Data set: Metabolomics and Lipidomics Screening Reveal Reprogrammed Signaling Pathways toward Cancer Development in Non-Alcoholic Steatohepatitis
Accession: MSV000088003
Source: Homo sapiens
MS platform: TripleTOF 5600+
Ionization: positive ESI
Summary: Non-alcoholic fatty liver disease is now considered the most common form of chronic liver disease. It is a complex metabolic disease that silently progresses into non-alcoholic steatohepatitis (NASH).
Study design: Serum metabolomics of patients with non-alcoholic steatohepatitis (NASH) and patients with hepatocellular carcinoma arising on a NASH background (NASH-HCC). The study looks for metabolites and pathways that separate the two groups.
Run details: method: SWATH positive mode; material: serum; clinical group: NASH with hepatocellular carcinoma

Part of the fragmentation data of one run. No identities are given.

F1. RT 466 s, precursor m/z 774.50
major (above 25% of base peak) | 769.3534, 768.8527, 769.8553
moderate (5-25%) | 645.3355, 770.3559, 758.4245, 753.4284, 759.4232, 574.2980, 765.3932, 646.3386, 445.2538, 751.4319, 752.4659, 766.4120, 767.4312, 770.8569, 759.8483

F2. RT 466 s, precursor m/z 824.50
major (above 25% of base peak) | 808.4945, 818.4800, 809.4960, 820.4756, 819.4785, 807.3107, 806.8019, 821.4816, 796.4922, 808.9940, 817.8038, 804.4716, 812.4512, 810.4940, 822.4829, 807.8121, 808.8220
moderate (5-25%) | 807.4111

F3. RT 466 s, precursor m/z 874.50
major (above 25% of base peak) | 864.4631, 860.4872, 861.4856, 865.4748, 838.5026, 852.5108, 862.4928, 854.5110
moderate (5-25%) | 853.5148, 855.5055, 866.4899, 850.4573, 851.4532, 863.4761, 855.7760, 868.3717, 856.4655, 839.5257

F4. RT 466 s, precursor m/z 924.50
major (above 25% of base peak) | 905.5162, 908.4982, 909.5000, 906.4794, 919.5375, 920.4965, 907.5620, 917.4673, 922.4875, 902.4935, 915.5272
moderate (5-25%) | 914.4381, 921.4641, 916.7458, 918.4814, 908.2974, 903.5278, 820.4324

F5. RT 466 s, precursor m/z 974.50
major (above 25% of base peak) | 971.5532, 972.5601, 959.5577, 961.5070, 950.5863, 960.5709, 965.5718, 949.5869
moderate (5-25%) | 966.5753, 954.1854, 951.5792, 953.8586, 953.5158, 954.5439, 967.5266, 968.5003, 967.8589, 952.5987

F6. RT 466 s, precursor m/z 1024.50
major (above 25% of base peak) | 1020.5216, 1021.5192, 1005.5447, 1003.5510
moderate (5-25%) | 1022.5204, 1004.5543, 1006.5527, 1019.5786, 1007.5709, 1017.5848, 1002.5615
minor (below 5%) | 1001.5718, 1010.5152, 1008.5630, 1015.5497, 1018.5459

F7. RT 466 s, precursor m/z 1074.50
major (above 25% of base peak) | 1060.6500, 1071.6272, 1072.5840, 1070.6240, 869.3259, 1057.6216, 1056.6189, 870.3339, 740.2864, 1050.3912, 1061.5732, 1059.4510, 1064.4572, 1058.6355, 1061.6991, 1055.8469, 1064.5852, 1058.5178

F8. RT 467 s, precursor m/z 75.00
major (above 25% of base peak) | 59.0509, 69.0442, 61.0373
moderate (5-25%) | 60.0467, 53.0024, 65.0377, 70.0656, 73.0625, 53.9964, 60.0809
minor (below 5%) | 58.8787, 72.0798, 58.0239, 56.0488, 53.0397

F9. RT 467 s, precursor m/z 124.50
major (above 25% of base peak) | 118.0847, 58.0659, 59.0721
moderate (5-25%) | 59.0489, 73.0628, 109.0131, 72.0807, 77.0394, 65.0389, 91.0536, 122.0984, 121.0318, 70.0654, 79.0531, 81.0677, 84.0451, 107.0753, 119.0867

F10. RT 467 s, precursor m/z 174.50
major (above 25% of base peak) | 162.1125, 149.0217, 163.0388, 73.0626, 91.0540, 135.0431, 157.0892, 105.0708, 158.0957, 84.9587, 121.0282, 93.0671, 107.0507, 135.0985, 159.0789, 145.0927, 118.0684, 131.0770

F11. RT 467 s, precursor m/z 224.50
major (above 25% of base peak) | 216.1594, 205.1596, 149.0237, 100.0758, 165.0524, 159.0692, 69.0694, 93.0704
moderate (5-25%) | 173.0871, 145.1020, 129.0713, 91.0546, 209.1536, 127.1129, 128.0650, 215.1109, 220.1814, 206.1671

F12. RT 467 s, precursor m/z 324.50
major (above 25% of base peak) | 301.1319, 133.0863, 303.1390, 241.1600, 305.1374, 304.1418, 130.0639, 283.1759, 314.1466, 311.1967, 89.0587, 207.1737, 157.0784, 317.1059, 197.1359, 315.1452, 177.1098, 219.1197

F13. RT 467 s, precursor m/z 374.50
major (above 25% of base peak) | 371.2225, 149.0225, 266.9997, 355.0694, 371.0993, 133.0853, 365.1735, 89.0594, 195.1192, 368.1993, 353.2188, 356.0714, 86.0596, 361.1511, 355.2787, 356.2216, 372.1033, 239.1464

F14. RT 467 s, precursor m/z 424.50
major (above 25% of base peak) | 415.2544, 133.0860, 416.2587
moderate (5-25%) | 177.1121, 89.0603, 419.7567, 409.1876, 221.1387, 420.2583, 417.2572, 371.2241
minor (below 5%) | 327.1984, 86.0608, 265.1612, 419.2708, 411.2307

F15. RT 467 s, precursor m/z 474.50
major (above 25% of base peak) | 459.2788, 133.0844, 460.2845, 453.2099, 177.1118
moderate (5-25%) | 89.0583, 455.2459, 461.2863, 221.1371, 454.2126, 265.1642, 415.2544, 371.2277, 462.2849, 472.2753, 456.2520, 309.1896, 134.0878

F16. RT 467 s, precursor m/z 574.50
major (above 25% of base peak) | 560.3253, 570.3403, 571.2647, 561.3193, 543.2978, 564.3281, 557.2587, 569.2925, 550.3117, 551.3187, 560.8018
moderate (5-25%) | 551.2076, 558.2971, 566.3163, 571.3458, 561.8068, 544.3124, 572.3443

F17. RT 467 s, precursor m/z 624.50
major (above 25% of base peak) | 603.7927, 604.2914, 574.2948, 614.7815, 445.2490, 615.2810, 604.7937, 622.7706, 605.3021
moderate (5-25%) | 610.3529, 431.1537, 610.1821, 575.2948, 403.1611, 284.0858, 615.7858, 544.2390, 120.0787

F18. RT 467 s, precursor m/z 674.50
major (above 25% of base peak) | 666.3876, 645.3331, 649.3690, 667.4036, 671.3340, 652.3499, 653.3727, 574.2977, 668.3731, 650.3807, 663.3858, 445.2513, 642.4005, 656.3551, 657.2715, 646.3369
moderate (5-25%) | 665.3918, 649.9009

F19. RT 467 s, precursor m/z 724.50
major (above 25% of base peak) | 707.4132, 708.4136, 685.4316, 709.4168, 710.4149, 721.4067, 701.2991, 722.4142, 705.4241, 711.4205
moderate (5-25%) | 686.4370, 712.4193, 713.4216, 697.4248, 717.3065, 706.4140, 715.3947, 716.4068

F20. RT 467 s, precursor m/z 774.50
major (above 25% of base peak) | 769.3576, 768.8528, 769.8577
moderate (5-25%) | 753.4153, 758.4147, 770.3574, 645.3309, 765.3475, 767.4128, 574.2927, 646.3287, 766.3737, 754.4405, 445.2487, 752.4468, 759.4200, 751.4244, 765.4099

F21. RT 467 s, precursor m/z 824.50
major (above 25% of base peak) | 818.4726, 808.4866, 809.5015, 796.4853, 819.4756, 820.4734, 810.4919, 804.4609
moderate (5-25%) | 807.3032, 815.4878, 816.4616, 810.3241, 807.8025, 822.3662, 811.4833, 822.4730, 809.8141, 807.9963

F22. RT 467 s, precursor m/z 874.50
major (above 25% of base peak) | 860.4872, 864.4689, 861.4825, 865.4690, 862.4905, 852.5035, 854.5039
moderate (5-25%) | 855.5112, 838.5067, 874.4872, 853.4922, 863.9508, 866.4459, 850.4879, 865.0507, 839.5021, 860.1689, 851.4314

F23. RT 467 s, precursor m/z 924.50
major (above 25% of base peak) | 905.5384, 906.5105, 919.5657, 908.4541, 907.5675, 920.5073, 916.4859, 903.5071, 891.5073, 908.5520, 917.5498, 909.5220, 903.7691, 901.0355, 922.5425, 904.5245, 914.4567, 918.4878

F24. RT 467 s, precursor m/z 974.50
major (above 25% of base peak) | 971.5560, 972.5548, 959.5460, 961.5172, 965.5641, 953.5153, 950.5720
moderate (5-25%) | 954.5184, 967.5226, 954.1859, 951.5916, 953.8586, 949.5835, 960.5140, 960.5688, 951.4376, 962.5101, 966.5910

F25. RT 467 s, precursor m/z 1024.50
major (above 25% of base peak) | 1020.5159, 1021.5115, 1005.5408, 1003.5432, 1004.5383
moderate (5-25%) | 1022.5198, 1006.5386, 1019.5549, 1001.5606, 1008.5579, 1007.5333, 1002.5675, 1015.5071, 1017.5825, 1010.5688
minor (below 5%) | 1014.4737, 1004.3175, 1017.0048

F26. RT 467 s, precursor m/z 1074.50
major (above 25% of base peak) | 1072.6003, 1061.6517, 740.2853, 1057.5952, 869.3250, 1058.6116, 1070.6146, 1054.6001, 1056.6263, 1060.6250, 1071.6451, 1069.5538, 1062.6464, 1058.4099, 1026.5522, 741.2745, 1061.5256, 1057.3560

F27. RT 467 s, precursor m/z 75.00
major (above 25% of base peak) | 59.0491
moderate (5-25%) | 69.0434, 53.0015, 61.0376, 60.0488

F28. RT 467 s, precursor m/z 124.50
major (above 25% of base peak) | 118.0873, 58.0657
moderate (5-25%) | 59.0495, 65.0385, 73.0642, 59.0738, 72.0809, 121.0298, 70.0659, 119.0595, 77.0384, 55.0560, 113.0605, 107.0874, 67.0545, 61.0329, 91.0575, 114.0686

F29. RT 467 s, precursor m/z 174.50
major (above 25% of base peak) | 162.1145, 149.0255, 135.0447, 163.0406, 105.0711, 115.0524, 117.0639, 128.0611, 120.0819, 84.9622, 133.0642, 135.1022, 129.0721, 93.0654, 158.0977, 156.0772, 144.0762, 152.0642

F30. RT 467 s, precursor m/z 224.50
major (above 25% of base peak) | 205.1606, 149.0244, 216.1617, 100.0763, 165.0568, 220.1838, 129.0710, 206.1628
moderate (5-25%) | 93.0716, 69.0705, 159.0686, 91.0553, 219.1767, 209.1552, 145.1015, 222.1145, 177.0534, 221.1803
